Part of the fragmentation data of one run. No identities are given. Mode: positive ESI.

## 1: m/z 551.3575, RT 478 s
MZ|int
368.8633|6
419.8239|6
441.3383|5
445.2365|12
463.2516|10
481.2556|13
506.2961|7
507.2901|10
508.3069|5
524.3209|7
525.2993|5
531.7669|5
532.3358|5
551.3560|100

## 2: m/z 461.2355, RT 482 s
MZ|int
136.9300|100
281.8857|66
303.9126|73
322.2326|67
325.2352|72
344.8824|84
359.8698|72
394.8253|73
395.1970|50
415.1733|62
419.8189|71
423.2024|66
441.2164|58
458.7433|84

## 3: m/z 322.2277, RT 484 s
MZ|int
213.9368|37
215.8931|28
223.0549|25
230.9282|23
232.9306|32
263.2661|22
267.1617|44
277.0656|24
282.9052|31
284.1835|34
292.6781|33
299.9072|31
300.9072|30
322.2303|100

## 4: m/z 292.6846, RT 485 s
MZ|int
104.1061|19
136.9323|22
154.9396|20
162.9504|18
180.9591|27
184.0730|52
192.9575|26
210.9686|35
228.9769|29
236.9828|20
262.1465|19
269.9221|23
284.1820|46
292.6841|100

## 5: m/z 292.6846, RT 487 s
MZ|int
104.1070|13
136.9311|36
162.9472|15
180.9564|13
184.0717|19
192.9567|26
210.9658|20
226.0103|24
254.0330|15
262.1514|14
269.9208|16
275.1735|23
284.1786|36
292.6845|100

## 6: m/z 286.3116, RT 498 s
MZ|int
162.9476|13
172.9561|10
180.9572|9
185.9223|9
206.8842|9
226.9206|12
250.9521|10
251.9063|15
260.1761|10
260.9189|13
262.8889|10
271.9205|10
275.1558|9
286.3099|100

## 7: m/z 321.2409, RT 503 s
MZ|int
222.8917|5
233.9364|9
252.9068|10
255.8780|6
267.9219|6
269.8965|6
270.9170|9
281.8930|6
289.9024|6
290.9024|11
296.9093|7
299.9026|9
308.9156|6
321.2387|100

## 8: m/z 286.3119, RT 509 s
MZ|int
216.9669|9
220.9378|12
240.9012|9
242.9037|12
242.9272|9
244.9363|11
251.9122|10
260.9112|11
261.0622|11
262.9147|11
269.9207|19
270.9200|11
284.3297|70
286.3112|100

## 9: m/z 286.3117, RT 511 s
MZ|int
124.9985|7
136.9336|8
186.9136|6
209.8870|7
224.9081|10
233.9030|12
234.9538|7
239.9372|6
269.9194|10
271.9250|13
274.9160|8
284.1882|6
284.3343|35
286.3120|100

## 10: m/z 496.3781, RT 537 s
MZ|int
232.9396|13
242.2829|6
271.3179|8
355.3548|6
371.8559|10
410.4356|8
413.8592|8
426.8943|8
430.8456|6
453.3392|18
470.0190|9
493.3328|9
494.5638|100
496.3756|20

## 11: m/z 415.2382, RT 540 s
MZ|int
112.9934|9
130.9998|14
295.1929|45
296.1985|12
313.2055|75
314.2044|14
331.2159|86
332.2199|17
349.2265|15
353.2682|12
369.2307|26
387.2385|27
393.2637|10
415.2386|100

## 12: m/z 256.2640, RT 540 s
MZ|int
124.1164|4
149.0127|5
158.9247|6
189.9994|8
216.9355|8
219.9590|6
223.1274|6
228.2348|6
230.9308|6
231.9408|4
232.9177|4
234.9431|4
252.9455|5
256.2635|100

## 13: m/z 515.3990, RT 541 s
MZ|int
112.0271|19
131.0005|5
223.0485|19
231.1430|14
295.1955|4
313.2039|5
331.2177|8
350.2580|100
350.7602|32
351.2614|11
351.7678|3
387.2423|6
405.2508|3
515.3945|14

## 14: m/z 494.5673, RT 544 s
MZ|int
167.0729|6
259.1557|7
270.3083|8
281.1192|6
313.2406|6
322.3498|15
323.3497|10
340.3535|7
349.8798|7
385.8527|7
403.8595|7
428.8488|14
468.8392|7
494.5667|100

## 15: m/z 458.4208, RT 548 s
MZ|int
174.1402|8
295.1935|27
296.1916|9
313.2051|33
314.2094|12
331.2164|56
332.2178|17
369.2292|10
415.2360|100
416.2387|31
417.2547|6
433.2480|13
434.2481|6
458.4184|19

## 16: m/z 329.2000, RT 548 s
MZ|int
95.0903|4
101.0626|5
109.0986|8
111.1166|4
125.1300|6
131.0096|4
221.2291|9
239.2369|50
240.2437|6
297.6945|8
313.2055|5
313.2726|100
314.2778|17
326.3675|5

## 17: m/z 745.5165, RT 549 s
MZ|int
295.1944|48
296.1990|7
313.2052|100
314.2074|12
331.2156|72
332.2184|15
369.2301|12
387.2407|18
415.2365|90
416.2390|17
433.2449|15
699.5056|53
700.5095|17
745.5118|27

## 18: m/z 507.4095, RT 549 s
MZ|int
207.0714|19
223.1536|11
257.2475|11
313.2725|30
331.2882|16
342.2685|100
342.7709|83
343.2667|52
344.2728|17
355.2373|12
371.2598|43
373.2628|29
391.2681|15
507.4099|18

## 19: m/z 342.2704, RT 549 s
MZ|int
133.0370|6
134.0289|5
207.0692|4
223.1544|21
224.1520|5
239.2394|19
297.2265|11
315.2405|5
333.2468|7
335.2440|4
342.2674|100

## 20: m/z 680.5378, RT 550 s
MZ|int
231.1441|10
313.2750|1
350.2606|59
350.7611|26
351.2615|6
352.2557|1
353.2690|100
354.2707|18
387.2432|2
515.3994|45
515.9003|34
516.4011|11
516.9028|3
517.3953|1

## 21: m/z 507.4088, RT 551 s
MZ|int
207.0728|10
313.2697|17
342.2699|100
342.7707|93
343.2696|35
343.3083|9
343.7747|21
371.2646|36
372.2644|34
373.2658|19
389.2754|18
415.2338|10
505.3811|9
507.4047|19

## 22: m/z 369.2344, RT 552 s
MZ|int
112.0275|8
130.9999|13
149.0134|7
223.0490|10
231.1435|5
295.1956|9
313.2037|11
331.2153|14
332.2174|3
350.2583|100
350.7607|41
351.2600|12
359.2651|4
367.1927|3

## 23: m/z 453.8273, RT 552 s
MZ|int
131.0014|11
184.0677|9
288.6990|9
295.1944|57
313.2073|100
331.2160|74
332.2208|12
349.2307|12
369.2252|10
370.2372|13
415.2368|95
416.2360|19
433.2493|34
453.8270|21

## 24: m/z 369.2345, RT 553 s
MZ|int
112.0271|9
131.0019|6
149.0107|7
223.0496|8
224.0519|4
231.1408|4
295.1958|8
313.2073|11
331.2171|12
350.2591|100
350.7602|52
351.2573|17
352.2560|7
359.2622|5

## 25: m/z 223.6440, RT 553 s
MZ|int
95.0847|14
98.9737|9
109.1041|11
112.9909|20
125.1278|10
131.0015|100
149.0121|39
167.0231|9
172.0272|9
185.1156|18
194.1251|48
203.1307|65
205.9298|9
212.1340|33

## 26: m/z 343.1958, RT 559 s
MZ|int
105.0018|8
111.9812|8
129.9973|7
131.0834|7
137.0280|6
149.0074|9
153.0228|7
171.0342|11
193.0517|8
211.0644|19
223.0621|7
245.0825|11
268.0932|8
343.1942|100

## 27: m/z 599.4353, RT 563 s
MZ|int
95.0860|3
121.9977|3
136.9234|3
303.2307|3
319.1947|54
320.1957|15
321.2055|6
337.2061|100
338.2095|26
339.2149|4
355.2156|15
356.2186|3
597.4069|4
599.4329|4

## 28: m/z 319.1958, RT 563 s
MZ|int
110.9769|11
129.0647|8
133.1050|12
147.0016|9
160.1591|8
181.1642|8
182.9512|8
207.1799|8
241.1069|7
243.2311|7
281.1723|10
299.2097|8
317.1953|8
319.1938|100

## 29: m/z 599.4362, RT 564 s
MZ|int
268.1609|2
285.1643|2
319.1956|59
320.1967|11
321.2231|2
337.2055|100
338.2066|18
339.2059|8
341.1999|2
355.2145|8
356.2186|3
561.4140|3
596.3889|2
599.4362|7

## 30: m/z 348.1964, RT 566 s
MZ|int
112.9907|8
203.1409|9
219.1748|32
220.1770|10
307.2657|7
313.2075|7
317.1424|7
320.8956|6
324.7510|6
331.2135|10
335.1505|14
336.1585|6
337.2116|6
348.1954|100

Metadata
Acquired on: maXis
This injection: method: C18 reversed-phase UPLC, maXis Q-TOF, positive ESI; clinical group: chronic periodontitis; time: baseline (visit 1)
Data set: Periodontitis
Repository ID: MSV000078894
